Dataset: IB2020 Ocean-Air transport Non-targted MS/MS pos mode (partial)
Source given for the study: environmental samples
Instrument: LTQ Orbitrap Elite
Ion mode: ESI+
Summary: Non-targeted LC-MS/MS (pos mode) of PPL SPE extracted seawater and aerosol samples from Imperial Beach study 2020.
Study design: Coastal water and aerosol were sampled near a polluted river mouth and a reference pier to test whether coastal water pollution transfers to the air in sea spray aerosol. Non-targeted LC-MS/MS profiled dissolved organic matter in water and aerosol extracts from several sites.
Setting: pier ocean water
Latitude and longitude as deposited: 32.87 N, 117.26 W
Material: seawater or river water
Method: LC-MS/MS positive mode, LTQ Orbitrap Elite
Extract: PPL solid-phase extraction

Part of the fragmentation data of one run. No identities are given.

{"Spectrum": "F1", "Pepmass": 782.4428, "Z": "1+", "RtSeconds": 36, "ions": [[80.947, 24], [82.944, 8], [196.864, 23], [198.861, 26], [200.858, 7], [254.823, 59], [256.820, 100], [258.817, 38], [312.781, 13], [314.778, 33], [316.775, 18], [370.740, 8], [372.736, 29], [374.733, 25], [376.729, 4], [430.695, 11], [432.691, 13], [434.688, 4]]}

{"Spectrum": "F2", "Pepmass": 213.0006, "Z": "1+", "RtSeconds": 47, "ions": [[115.035, 3], [133.034, 77], [151.044, 97], [156.050, 9], [156.975, 2], [157.101, 2], [169.056, 3], [174.060, 5], [174.985, 6], [175.082, 2], [182.990, 7], [185.096, 4], [185.132, 2], [193.092, 2], [201.001, 7], [213.002, 100]]}

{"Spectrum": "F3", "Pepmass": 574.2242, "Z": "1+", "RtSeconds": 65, "ions": [[86.096, 4], [152.070, 5], [175.086, 4], [196.097, 5], [210.076, 7], [219.076, 6], [221.092, 5], [222.075, 55], [224.091, 100], [238.106, 21], [242.101, 10], [333.128, 57], [415.134, 8], [416.142, 5], [442.156, 5], [460.169, 12], [474.142, 8], [506.176, 16]]}

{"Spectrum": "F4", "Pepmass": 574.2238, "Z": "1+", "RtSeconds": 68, "ions": [[118.907, 4], [164.071, 4], [182.833, 5], [210.075, 8], [222.075, 59], [224.091, 100], [238.106, 27], [242.101, 10], [300.134, 4], [333.127, 59], [357.107, 4], [367.132, 4], [415.132, 10], [416.141, 4], [460.167, 9], [476.166, 6], [506.174, 13], [517.883, 4]]}

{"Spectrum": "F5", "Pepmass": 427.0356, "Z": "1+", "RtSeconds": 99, "ions": [[209.091, 2], [212.054, 3], [213.085, 3], [241.119, 3], [244.079, 3], [257.075, 3], [269.112, 72], [271.128, 30], [283.127, 3], [285.108, 5], [299.122, 10], [300.129, 8], [363.116, 4], [381.129, 3], [391.110, 3], [409.119, 5], [409.160, 2], [427.034, 100]]}

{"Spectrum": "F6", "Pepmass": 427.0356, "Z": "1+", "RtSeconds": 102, "ions": [[212.054, 3], [213.086, 4], [237.087, 3], [241.117, 3], [244.080, 3], [253.116, 3], [257.076, 3], [269.112, 75], [271.128, 31], [283.128, 3], [285.107, 5], [299.123, 13], [300.131, 6], [363.116, 3], [381.127, 2], [391.113, 4], [409.120, 5], [427.034, 100]]}

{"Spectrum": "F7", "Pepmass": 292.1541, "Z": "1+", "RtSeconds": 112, "ions": [[96.081, 1], [232.097, 1], [246.073, 1], [246.109, 1], [248.090, 1], [248.129, 1], [264.089, 1], [274.071, 1], [274.104, 3], [274.140, 4], [274.169, 2], [275.102, 1], [275.140, 1], [292.155, 100]]}

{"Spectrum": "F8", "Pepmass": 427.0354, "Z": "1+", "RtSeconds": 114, "ions": [[212.054, 3], [241.117, 4], [244.080, 5], [253.117, 3], [269.112, 71], [271.128, 27], [283.127, 3], [285.106, 6], [299.123, 14], [300.131, 6], [363.120, 4], [381.131, 2], [391.111, 4], [391.149, 2], [409.117, 6], [409.160, 3], [412.012, 2], [427.035, 100]]}

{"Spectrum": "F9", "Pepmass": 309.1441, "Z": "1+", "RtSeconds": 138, "ions": [[223.107, 5], [235.109, 2], [246.111, 1], [247.109, 1], [247.143, 3], [249.124, 2], [263.107, 2], [263.139, 4], [264.122, 2], [265.118, 2], [265.154, 2], [273.124, 4], [277.118, 2], [291.099, 8], [291.135, 20], [292.118, 3], [292.154, 2], [309.145, 100]]}

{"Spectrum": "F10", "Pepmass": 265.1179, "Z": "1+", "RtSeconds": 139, "ions": [[219.114, 2], [221.128, 1], [229.097, 7], [247.107, 56], [247.141, 6], [248.091, 2], [265.119, 100]]}

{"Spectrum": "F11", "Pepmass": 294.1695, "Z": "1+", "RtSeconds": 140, "ions": [[205.132, 1], [230.080, 1], [232.096, 1], [234.075, 2], [248.090, 2], [248.125, 1], [250.180, 1], [258.074, 1], [258.110, 1], [266.100, 1], [276.084, 3], [276.121, 3], [276.161, 2], [277.117, 1], [277.154, 1], [294.171, 100]]}

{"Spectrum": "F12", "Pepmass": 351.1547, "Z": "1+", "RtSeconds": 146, "ions": [[287.101, 2], [289.118, 1], [289.155, 2], [291.098, 1], [291.134, 3], [291.206, 3], [305.116, 4], [305.144, 3], [307.129, 1], [307.166, 2], [315.097, 2], [315.134, 4], [319.127, 22], [333.107, 9], [333.145, 20], [333.181, 2], [334.130, 3], [351.156, 100]]}

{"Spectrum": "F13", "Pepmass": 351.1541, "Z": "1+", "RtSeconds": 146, "ions": [[277.120, 1], [287.100, 1], [289.121, 1], [289.152, 1], [291.098, 1], [291.134, 3], [291.204, 2], [301.117, 1], [305.113, 4], [305.149, 2], [307.166, 2], [315.096, 2], [315.134, 4], [319.128, 23], [333.108, 8], [333.145, 20], [334.128, 3], [351.156, 100]]}

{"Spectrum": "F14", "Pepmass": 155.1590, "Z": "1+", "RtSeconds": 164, "ions": [[91.054, 17], [92.060, 27], [121.097, 72], [155.158, 100]]}

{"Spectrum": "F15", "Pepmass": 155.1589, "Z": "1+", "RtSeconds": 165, "ions": [[91.054, 16], [92.060, 26], [93.066, 2], [121.098, 71], [155.159, 100]]}

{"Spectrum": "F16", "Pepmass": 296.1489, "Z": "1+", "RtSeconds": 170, "ions": [[149.096, 6], [160.075, 2], [165.090, 9], [191.106, 7], [192.101, 4], [208.133, 4], [222.112, 2], [223.132, 4], [232.096, 2], [232.132, 3], [238.107, 9], [250.107, 8], [250.143, 24], [254.138, 3], [278.103, 8], [278.138, 5], [278.177, 2], [296.150, 100]]}

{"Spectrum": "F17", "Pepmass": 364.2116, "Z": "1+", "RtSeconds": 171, "ions": [[300.124, 1], [318.098, 1], [318.136, 1], [319.129, 1], [328.119, 1], [332.185, 4], [336.140, 1], [346.093, 1], [346.131, 2], [346.167, 2], [347.124, 1], [347.162, 1], [364.211, 100]]}

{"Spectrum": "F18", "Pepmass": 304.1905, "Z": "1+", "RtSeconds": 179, "ions": [[244.094, 1], [258.079, 1], [258.109, 2], [258.151, 1], [259.109, 1], [260.129, 1], [260.161, 1], [276.122, 1], [286.087, 1], [286.112, 1], [286.146, 2], [286.181, 1], [287.138, 8], [304.191, 100]]}

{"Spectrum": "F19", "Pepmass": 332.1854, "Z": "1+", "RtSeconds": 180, "ions": [[258.112, 1], [286.107, 2], [286.145, 1], [304.116, 1], [304.153, 1], [314.107, 2], [314.141, 2], [314.175, 1], [315.133, 1], [332.183, 100]]}

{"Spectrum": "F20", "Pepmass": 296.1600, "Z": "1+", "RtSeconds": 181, "ions": [[98.096, 1], [116.070, 1], [158.117, 3], [162.102, 1], [238.172, 1], [278.101, 1], [278.137, 1], [296.159, 100]]}

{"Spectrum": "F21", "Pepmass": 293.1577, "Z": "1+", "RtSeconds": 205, "ions": [[105.033, 3], [153.110, 2], [171.120, 84], [172.124, 6], [262.107, 2], [275.146, 5], [293.156, 100]]}

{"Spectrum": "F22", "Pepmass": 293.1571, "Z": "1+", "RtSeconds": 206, "ions": [[105.033, 4], [153.110, 2], [171.120, 93], [172.124, 7], [275.147, 5], [293.157, 100]]}

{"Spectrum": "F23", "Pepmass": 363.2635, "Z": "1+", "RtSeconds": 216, "ions": [[363.196, 14], [363.263, 100]]}

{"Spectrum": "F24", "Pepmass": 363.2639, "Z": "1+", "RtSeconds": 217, "ions": [[362.156, 1], [362.194, 3], [362.231, 6], [363.152, 6], [363.195, 14], [363.263, 100]]}

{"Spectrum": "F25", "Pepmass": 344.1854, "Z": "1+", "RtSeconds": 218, "ions": [[60.080, 1], [87.044, 1], [148.111, 22], [149.115, 1], [158.072, 11], [159.080, 5], [160.088, 2], [200.972, 3], [204.077, 8], [205.081, 1], [216.967, 2], [238.988, 3], [266.982, 1], [284.993, 16], [285.997, 2], [326.173, 1], [327.130, 1], [344.185, 100]]}

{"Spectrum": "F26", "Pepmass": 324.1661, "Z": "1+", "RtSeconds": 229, "ions": [[250.126, 1], [278.138, 1], [292.115, 1], [292.138, 1], [306.096, 1], [306.132, 2], [306.168, 1], [306.205, 1], [306.240, 1], [324.165, 100]]}

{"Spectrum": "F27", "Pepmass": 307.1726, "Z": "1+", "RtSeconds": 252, "ions": [[185.136, 100], [186.139, 8], [307.172, 69]]}

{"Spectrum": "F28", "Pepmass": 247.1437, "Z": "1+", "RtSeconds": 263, "ions": [[141.090, 3], [147.055, 8], [159.116, 2], [174.091, 6], [174.127, 4], [187.111, 4], [188.106, 2], [200.094, 3], [201.125, 3], [202.122, 99], [204.137, 3], [212.106, 11], [218.104, 5], [219.151, 2], [229.097, 3], [229.136, 5], [230.117, 47], [247.145, 100]]}

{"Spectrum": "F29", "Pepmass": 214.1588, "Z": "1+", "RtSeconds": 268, "ions": [[213.070, 23], [214.075, 13], [214.121, 7], [214.158, 100], [214.190, 4]]}

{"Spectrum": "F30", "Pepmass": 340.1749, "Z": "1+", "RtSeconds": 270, "ions": [[95.085, 12], [140.070, 10], [155.106, 12], [166.085, 8], [175.111, 23], [179.106, 10], [202.122, 13], [203.106, 34], [207.137, 24], [230.117, 11], [234.148, 16], [235.132, 10], [248.127, 10], [262.143, 22], [280.154, 17], [294.169, 100], [308.148, 15], [340.176, 75]]}

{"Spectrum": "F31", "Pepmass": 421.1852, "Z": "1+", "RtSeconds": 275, "ions": [[216.174, 7], [217.177, 8], [329.140, 6], [331.204, 5], [349.215, 10], [357.134, 5], [357.170, 8], [359.147, 8], [367.226, 13], [375.139, 7], [375.185, 7], [377.156, 7], [385.164, 6], [389.121, 6], [389.168, 5], [403.129, 14], [403.181, 15], [421.191, 100]]}

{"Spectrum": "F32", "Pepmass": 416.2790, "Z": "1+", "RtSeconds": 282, "ions": [[89.059, 3], [133.085, 2], [138.127, 2], [164.142, 2], [177.151, 2], [178.158, 2], [190.158, 9], [259.131, 2], [274.216, 21], [335.149, 3], [353.156, 2], [356.152, 2], [370.168, 4], [380.257, 5], [398.161, 5], [398.198, 2], [398.268, 52], [416.283, 100]]}

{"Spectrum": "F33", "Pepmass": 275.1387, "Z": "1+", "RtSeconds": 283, "ions": [[93.069, 2], [108.080, 3], [110.059, 2], [136.075, 30], [152.070, 14], [187.111, 2], [201.127, 2], [215.105, 2], [229.120, 4], [229.155, 1], [230.117, 2], [233.113, 1], [247.145, 7], [257.091, 1], [257.127, 3], [257.154, 2], [258.111, 6], [275.139, 100]]}

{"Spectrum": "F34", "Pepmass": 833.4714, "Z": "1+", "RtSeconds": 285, "ions": [[705.269, 1], [833.468, 100]]}

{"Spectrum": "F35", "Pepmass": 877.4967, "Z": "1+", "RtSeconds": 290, "ions": [[316.213, 1], [877.494, 100]]}

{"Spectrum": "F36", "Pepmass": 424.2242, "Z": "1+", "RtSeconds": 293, "ions": [[125.059, 3], [126.054, 3], [152.070, 7], [216.137, 3], [234.148, 23], [252.158, 3], [262.178, 2], [264.194, 4], [343.151, 2], [360.180, 2], [361.162, 3], [363.236, 3], [388.206, 11], [388.280, 2], [392.132, 2], [406.214, 100], [406.283, 3], [424.225, 68]]}

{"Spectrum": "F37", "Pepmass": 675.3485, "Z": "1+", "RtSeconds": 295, "ions": [[176.106, 21], [177.113, 2], [206.118, 3], [234.110, 3], [601.345, 23], [602.349, 3], [675.346, 100]]}

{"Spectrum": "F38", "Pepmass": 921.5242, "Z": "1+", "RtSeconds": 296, "ions": [[600.893, 1], [921.519, 100]]}

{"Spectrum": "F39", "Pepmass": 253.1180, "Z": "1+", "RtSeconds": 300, "ions": [[161.070, 4], [179.069, 1], [189.065, 2], [193.083, 1], [193.099, 2], [193.121, 1], [194.105, 1], [197.096, 1], [207.101, 1], [207.117, 1], [207.138, 1], [211.111, 1], [221.092, 15], [225.090, 2], [225.127, 3], [235.112, 1], [235.133, 2], [253.120, 100]]}

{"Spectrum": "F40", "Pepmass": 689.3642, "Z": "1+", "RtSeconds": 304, "ions": [[190.122, 26], [191.126, 3], [220.133, 10], [221.136, 1], [248.127, 19], [249.129, 2], [307.166, 2], [533.276, 1], [615.361, 20], [616.367, 6], [689.362, 100]]}

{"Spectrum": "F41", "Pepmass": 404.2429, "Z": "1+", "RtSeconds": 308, "ions": [[304.227, 8], [305.229, 2], [344.221, 100], [345.224, 37], [372.253, 2]]}

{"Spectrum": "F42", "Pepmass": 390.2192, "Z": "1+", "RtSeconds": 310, "ions": [[52.181, 6], [199.213, 5], [390.218, 100]]}

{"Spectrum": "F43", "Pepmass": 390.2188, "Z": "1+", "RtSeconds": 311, "ions": [[354.244, 5], [390.218, 100]]}

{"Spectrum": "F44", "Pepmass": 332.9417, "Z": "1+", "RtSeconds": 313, "ions": [[241.121, 3], [245.115, 3], [255.136, 3], [259.106, 4], [259.132, 3], [269.115, 2], [269.153, 4], [273.116, 3], [273.145, 4], [287.124, 6], [287.163, 7], [289.899, 3], [291.133, 6], [297.149, 3], [301.116, 5], [301.899, 100], [315.125, 5], [315.159, 10]]}

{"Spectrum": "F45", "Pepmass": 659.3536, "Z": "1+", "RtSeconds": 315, "ions": [[176.106, 28], [177.110, 5], [206.117, 4], [207.121, 1], [216.100, 1], [234.112, 4], [585.351, 22], [586.355, 11], [587.358, 2], [659.352, 100]]}

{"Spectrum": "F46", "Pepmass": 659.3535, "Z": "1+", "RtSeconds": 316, "ions": [[176.106, 22], [177.112, 2], [206.117, 3], [207.119, 1], [234.112, 3], [235.114, 1], [585.351, 23], [586.354, 9], [659.351, 100]]}

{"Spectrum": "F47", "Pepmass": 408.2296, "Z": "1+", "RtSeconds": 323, "ions": [[143.968, 5], [337.949, 5], [408.227, 100]]}

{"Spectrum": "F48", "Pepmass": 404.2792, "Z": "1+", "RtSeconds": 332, "ions": [[164.107, 1], [214.123, 2], [234.150, 2], [340.158, 2], [340.194, 2], [344.150, 2], [344.220, 9], [354.243, 2], [358.168, 2], [358.201, 2], [360.253, 4], [362.232, 3], [372.147, 2], [372.252, 6], [386.191, 28], [386.230, 2], [386.268, 2], [404.284, 100]]}

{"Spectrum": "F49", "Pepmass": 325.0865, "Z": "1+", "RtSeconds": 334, "ions": [[79.021, 5], [85.064, 2], [99.007, 3], [125.059, 5], [153.054, 3], [189.030, 3], [205.062, 10], [239.124, 3], [247.072, 100], [247.131, 3], [251.144, 2], [261.109, 2], [265.125, 2], [279.141, 2], [279.180, 2], [293.139, 3], [297.150, 3], [307.153, 2]]}

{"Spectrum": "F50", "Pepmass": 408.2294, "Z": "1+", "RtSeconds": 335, "ions": [[407.083, 5], [408.001, 20], [408.080, 8], [408.228, 100]]}

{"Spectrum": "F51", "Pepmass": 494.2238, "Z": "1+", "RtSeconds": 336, "ions": [[95.049, 3], [137.059, 3], [142.086, 15], [156.102, 3], [269.125, 3], [352.203, 8], [354.198, 8], [370.212, 19], [372.211, 19], [396.327, 3], [413.192, 3], [416.130, 2], [422.229, 3], [440.191, 5], [450.281, 2], [458.204, 24], [476.213, 100], [494.222, 41]]}

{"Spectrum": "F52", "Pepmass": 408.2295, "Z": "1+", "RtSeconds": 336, "ions": [[407.082, 4], [408.000, 13], [408.088, 9], [408.229, 100]]}

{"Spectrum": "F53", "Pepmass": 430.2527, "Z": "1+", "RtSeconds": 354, "ions": [[252.159, 1], [290.132, 1], [392.278, 5], [393.282, 3], [394.284, 1], [430.252, 100]]}

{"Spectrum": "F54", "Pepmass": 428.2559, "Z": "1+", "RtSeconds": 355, "ions": [[252.159, 1], [288.136, 1], [392.279, 5], [393.281, 1], [428.255, 100]]}

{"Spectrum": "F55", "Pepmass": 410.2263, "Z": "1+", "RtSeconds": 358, "ions": [[129.027, 1], [154.086, 2], [164.106, 1], [236.164, 1], [310.174, 1], [372.251, 1], [410.226, 100]]}

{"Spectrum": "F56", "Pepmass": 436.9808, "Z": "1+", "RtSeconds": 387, "ions": [[96.960, 4], [113.015, 2], [113.059, 12], [144.987, 100], [146.976, 11], [180.963, 15], [186.997, 4]]}

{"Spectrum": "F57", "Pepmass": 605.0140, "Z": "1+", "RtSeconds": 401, "ions": [[145.049, 5], [156.101, 100], [207.069, 2], [587.366, 6]]}

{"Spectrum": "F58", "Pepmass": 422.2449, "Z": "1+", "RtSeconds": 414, "ions": [[146.092, 2], [354.241, 4], [390.218, 100], [391.221, 19], [422.243, 19]]}

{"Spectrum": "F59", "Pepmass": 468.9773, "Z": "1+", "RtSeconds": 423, "ions": [[169.013, 5], [174.067, 11], [175.075, 5], [186.015, 2], [300.970, 1], [324.061, 1], [326.950, 1], [342.072, 1], [468.976, 100]]}

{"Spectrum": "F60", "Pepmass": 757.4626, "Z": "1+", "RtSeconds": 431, "ions": [[135.021, 1], [158.859, 1], [181.014, 1], [196.776, 1], [219.837, 1], [238.134, 1], [298.242, 1], [307.820, 1], [579.724, 1], [588.546, 1], [679.428, 12], [697.439, 57], [698.439, 8], [739.453, 4], [740.439, 2], [757.461, 100]]}

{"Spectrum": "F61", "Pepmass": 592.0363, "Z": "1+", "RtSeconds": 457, "ions": [[96.080, 4], [110.096, 2], [204.137, 3], [210.103, 2], [240.114, 4], [258.124, 26], [260.121, 4], [336.126, 2], [354.136, 7], [356.135, 2], [372.147, 100], [374.145, 39], [411.979, 3], [429.990, 4], [452.074, 3], [454.071, 7], [574.023, 5], [592.034, 41]]}

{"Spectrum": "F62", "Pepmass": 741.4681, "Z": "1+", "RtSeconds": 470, "ions": [[130.973, 7], [133.002, 7], [167.124, 7], [213.871, 7], [308.221, 8], [372.272, 7], [412.445, 8], [646.410, 7], [651.831, 7], [664.422, 14], [665.435, 12], [681.444, 27], [682.449, 90], [683.450, 70], [703.071, 7], [724.458, 33], [725.444, 17], [741.464, 100]]}

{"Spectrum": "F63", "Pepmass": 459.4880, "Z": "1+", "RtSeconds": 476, "ions": [[53.990, 8], [61.092, 7], [73.027, 8], [110.977, 9], [118.112, 9], [166.903, 9], [167.204, 8], [169.049, 9], [230.247, 100], [291.163, 9], [363.067, 19], [370.172, 10], [390.039, 9], [439.148, 9]]}

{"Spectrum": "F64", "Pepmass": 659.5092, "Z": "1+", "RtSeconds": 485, "ions": [[84.105, 10], [104.106, 20], [112.035, 12], [121.045, 10], [165.052, 11], [197.034, 11], [214.032, 10], [260.328, 13], [269.126, 39], [310.757, 12], [325.003, 12], [579.363, 13], [599.408, 100]]}

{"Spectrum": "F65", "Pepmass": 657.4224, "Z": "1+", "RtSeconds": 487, "ions": [[103.084, 1], [106.853, 1], [132.102, 1], [157.007, 1], [241.035, 1], [295.115, 2], [351.057, 1], [367.134, 1], [381.151, 3], [383.291, 1], [467.186, 2], [525.215, 1], [553.217, 1], [570.248, 4], [578.367, 1], [597.398, 19], [598.399, 2], [657.421, 100]]}

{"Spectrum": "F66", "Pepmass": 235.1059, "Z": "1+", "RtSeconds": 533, "ions": [[111.053, 22], [151.039, 56], [152.042, 3], [235.105, 100]]}

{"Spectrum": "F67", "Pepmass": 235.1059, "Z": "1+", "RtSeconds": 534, "ions": [[111.053, 17], [151.038, 46], [235.105, 100]]}

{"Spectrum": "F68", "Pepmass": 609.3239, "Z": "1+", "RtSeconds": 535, "ions": [[95.085, 2], [104.107, 3], [109.101, 2], [121.102, 2], [153.091, 2], [171.102, 2], [184.073, 4], [189.112, 3], [195.099, 10], [211.094, 16], [227.127, 9], [229.126, 1], [249.110, 3], [399.236, 5], [421.218, 61], [437.213, 30], [578.246, 1], [609.321, 100]]}

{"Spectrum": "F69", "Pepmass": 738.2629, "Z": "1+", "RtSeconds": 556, "ions": [[59.073, 2], [104.106, 2], [132.101, 6], [184.072, 4], [190.106, 2], [192.123, 3], [320.169, 3], [360.198, 2], [400.232, 6], [440.263, 5], [480.294, 3], [574.371, 100], [575.374, 44], [576.387, 28], [577.391, 14], [610.349, 5], [611.347, 2], [738.265, 3]]}

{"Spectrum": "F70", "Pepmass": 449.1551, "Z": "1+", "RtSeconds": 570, "ions": [[95.085, 2], [155.010, 3], [243.045, 2], [257.061, 2], [271.076, 2], [365.086, 3], [369.297, 4], [383.095, 4], [385.111, 2], [403.121, 17], [408.126, 13], [421.132, 72], [426.138, 100], [444.149, 79], [445.159, 2], [449.153, 33]]}

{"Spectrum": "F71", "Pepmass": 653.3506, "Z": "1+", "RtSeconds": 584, "ions": [[125.096, 4], [149.992, 3], [184.073, 54], [185.077, 14], [197.078, 5], [203.127, 6], [211.093, 10], [225.109, 35], [227.127, 5], [239.123, 6], [423.200, 12], [429.246, 5], [437.217, 11], [443.260, 5], [451.228, 83], [465.243, 55], [479.259, 23], [653.346, 100]]}

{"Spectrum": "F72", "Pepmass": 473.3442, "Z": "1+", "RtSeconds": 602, "ions": [[136.999, 1], [155.010, 1], [473.343, 100]]}

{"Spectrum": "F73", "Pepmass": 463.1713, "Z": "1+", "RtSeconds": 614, "ions": [[95.085, 3], [109.101, 3], [119.085, 3], [121.101, 2], [145.101, 2], [379.098, 3], [397.111, 9], [399.129, 4], [417.137, 22], [422.141, 10], [435.148, 100], [440.153, 71], [453.159, 2], [458.164, 68], [459.181, 3], [463.172, 20]]}

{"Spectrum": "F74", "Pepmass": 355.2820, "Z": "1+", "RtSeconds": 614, "ions": [[73.046, 2], [89.059, 1], [91.057, 18], [98.984, 2], [109.067, 1], [109.100, 1], [114.073, 4], [133.101, 1], [187.036, 1], [268.978, 6], [285.009, 14], [286.988, 5], [299.162, 1], [303.019, 10], [304.997, 1], [323.197, 1], [337.213, 1], [355.281, 100]]}
